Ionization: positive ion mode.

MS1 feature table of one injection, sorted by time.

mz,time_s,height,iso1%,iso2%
443.334,973,2.4e1,-,-
445.329,973,2.3e1,-,-
599.527,973,2.2e1,-,-
734.732,973,2.0e1,-,-
438.403,973,1.3e1,-,-
512.524,974,3.8e1,-,-
573.516,974,2.9e1,-,-
680.704,974,2.9e1,-,-
494.479,974,2.5e1,-,-
681.675,974,2.2e1,-,-
698.649,974,1.5e1,-,-
406.335,974,4.7e1,-,-
702.689,974,3.2e1,-,-
688.682,974,3.2e1,-,-
111.519,974,3.0e1,-,-
523.507,974,2.8e1,-,-
581.586,975,4.7e1,-,-
638.668,975,4.4e1,-,-
575.524,975,4.0e1,-,-
744.729,975,1.5e1,-,-
639.545,975,1.4e1,-,-
444.356,975,9.2e0,-,-
676.683,975,4.7e1,-,-
645.625,975,3.7e1,-,-
243.892,975,3.3e1,-,-
492.452,975,2.0e1,-,-
310.311,975,1.9e1,-,-
556.464,975,1.8e1,-,-
466.421,975,1.7e1,-,-
658.613,976,5.1e1,-,-
607.593,976,4.5e1,-,-
535.501,976,2.9e1,-,-
521.490,976,2.6e1,-,-
105.956,976,1.6e1,-,-
485.393,976,1.5e1,-,-
499.503,976,1.4e1,-,-
512.513,976,3.8e1,-,-
539.533,976,3.4e1,-,-
611.632,976,2.8e1,-,-
434.338,976,2.2e1,-,-
687.651,976,2.1e1,-,-
102.092,976,1.8e1,-,-
702.525,976,1.6e1,-,-
763.515,976,1.5e1,-,-
617.586,977,4.0e1,-,-
541.559,977,2.1e1,-,-
112.518,977,1.7e1,-,-
536.527,977,5.5e1,-,-
607.603,977,5.4e1,-,-
674.652,977,4.5e1,-,-
603.563,977,4.3e1,-,-
584.601,977,4.0e1,-,-
508.495,977,3.6e1,-,-
706.711,977,3.5e1,-,-
572.509,977,3.1e1,-,-
751.533,977,1.4e1,-,-
245.886,977,1.3e1,-,-
546.505,978,3.6e1,-,-
509.481,978,1.9e1,-,-
497.489,978,1.7e1,-,-
147.932,978,8.1e0,-,-
646.627,978,5.9e1,-,-
630.598,978,5.2e1,-,-
609.617,978,4.2e1,-,-
649.644,978,3.5e1,-,-
677.676,978,3.1e1,-,-
661.640,978,3.1e1,-,-
716.692,978,2.9e1,-,-
597.620,978,2.8e1,-,-
612.624,978,2.8e1,-,-
102.133,978,2.4e1,-,-
657.615,978,2.4e1,-,-
726.611,978,1.9e1,-,-
742.704,978,1.8e1,-,-
644.612,979,5.6e1,-,-
548.523,979,4.7e1,-,-
623.621,979,3.5e1,-,-
643.583,979,3.1e1,-,-
506.461,979,1.7e1,-,-
534.508,979,4.3e1,-,-
586.529,979,4.2e1,-,-
577.396,979,1.4e1,-,-
561.414,979,1.2e1,-,-
536.518,980,4.9e1,-,-
584.505,980,2.2e1,-,-
509.490,980,2.0e1,-,-
473.355,980,1.6e1,-,-
747.549,980,1.3e1,-,-
628.586,980,4.3e1,-,-
575.537,980,3.7e1,-,-
716.702,980,2.7e1,-,-
140.999,980,2.4e1,-,-
186.989,980,2.2e1,-,-
380.330,980,1.6e1,-,-
481.459,980,1.2e1,-,-
335.293,980,1.0e1,-,-
146.983,981,4.9e1,-,-
548.516,981,4.7e1,-,-
664.683,981,4.4e1,-,-
625.650,981,2.6e1,-,-
217.108,981,2.3e1,-,-
528.419,981,2.2e1,-,-
384.351,981,2.0e1,-,-
339.352,981,1.5e1,-,-
472.496,981,1.2e1,-,-
602.566,981,5.1e1,-,-
676.673,981,3.9e1,-,-
633.617,981,3.8e1,-,-
521.483,981,2.9e1,-,-
680.709,981,2.6e1,-,-
407.344,981,2.0e1,-,-
124.086,981,1.2e1,-,-
565.553,982,4.8e1,-,-
690.677,982,4.2e1,-,-
520.482,982,4.1e1,-,-
551.532,982,3.7e1,-,-
645.614,982,3.5e1,-,-
498.503,982,3.4e1,-,-
532.487,982,3.0e1,-,-
599.536,982,2.4e1,-,-
642.599,982,4.3e1,-,-
102.088,982,2.0e1,-,-
245.882,982,1.9e1,-,-
524.523,983,5.5e1,-,-
643.593,983,2.8e1,-,-
576.557,983,5.5e1,-,-
616.584,983,5.1e1,-,-
574.531,983,4.7e1,-,-
111.521,983,2.6e1,-,-
494.473,983,2.1e1,-,-
145.958,983,1.8e1,-,-
380.338,983,1.7e1,-,-
147.937,983,1.3e1,-,-
652.668,984,4.0e1,-,-
659.644,984,2.9e1,-,-
141.002,984,2.6e1,-,-
485.367,984,2.1e1,-,-
625.544,984,1.8e1,-,-
339.363,984,1.6e1,-,-
715.209,984,1.5e1,-,-
105.955,984,1.2e1,-,-
394.348,984,1.2e1,-,-
129.990,984,1.1e1,-,-
601.547,984,4.1e1,-,-
719.700,984,1.8e1,-,-
627.543,984,1.7e1,-,-
927.275,984,1.4e1,-,-
581.453,984,1.0e1,-,-
399.309,985,3.4e1,-,-
572.526,985,2.5e1,-,-
728.721,985,2.2e1,-,-
663.462,985,2.2e1,-,-
499.515,985,1.3e1,-,-
577.545,985,4.7e1,-,-
595.592,985,4.5e1,-,-
666.683,985,4.2e1,-,-
549.523,985,3.8e1,-,-
649.635,985,3.7e1,-,-
561.515,985,3.4e1,-,-
508.489,985,3.3e1,-,-
686.672,985,3.2e1,-,-
539.533,985,3.1e1,-,-
102.075,985,1.6e1,-,-
182.193,986,4.1e1,-,-
546.493,986,3.7e1,-,-
563.525,986,3.6e1,-,-
537.512,986,3.1e1,-,-
533.484,986,2.6e1,-,-
633.613,986,4.1e1,-,-
692.698,986,3.3e1,-,-
535.504,986,3.3e1,-,-
413.277,986,3.0e1,-,-
544.493,986,2.4e1,-,-
489.344,986,1.6e1,-,-
615.551,987,3.3e1,-,-
788.623,987,2.8e1,-,-
598.543,987,2.5e1,-,-
336.325,987,2.3e1,-,-
563.537,987,5.0e1,-,-
605.579,987,4.7e1,-,-
628.574,987,4.1e1,-,-
526.537,987,3.9e1,-,-
525.529,987,2.9e1,-,-
521.492,987,2.6e1,-,-
673.647,987,2.5e1,-,-
585.515,987,1.7e1,-,-
539.546,988,3.2e1,-,-
671.624,988,2.0e1,-,-
574.543,988,4.8e1,-,-
510.499,988,3.8e1,-,-
512.516,988,3.7e1,-,-
545.475,988,2.5e1,-,-
528.553,988,2.4e1,-,-
485.385,988,2.4e1,-,-
569.580,988,2.3e1,-,-
136.024,988,1.7e1,-,-
453.792,988,1.7e1,-,-
589.546,989,5.3e1,-,-
549.512,989,4.0e1,-,-
484.491,989,2.1e1,-,-
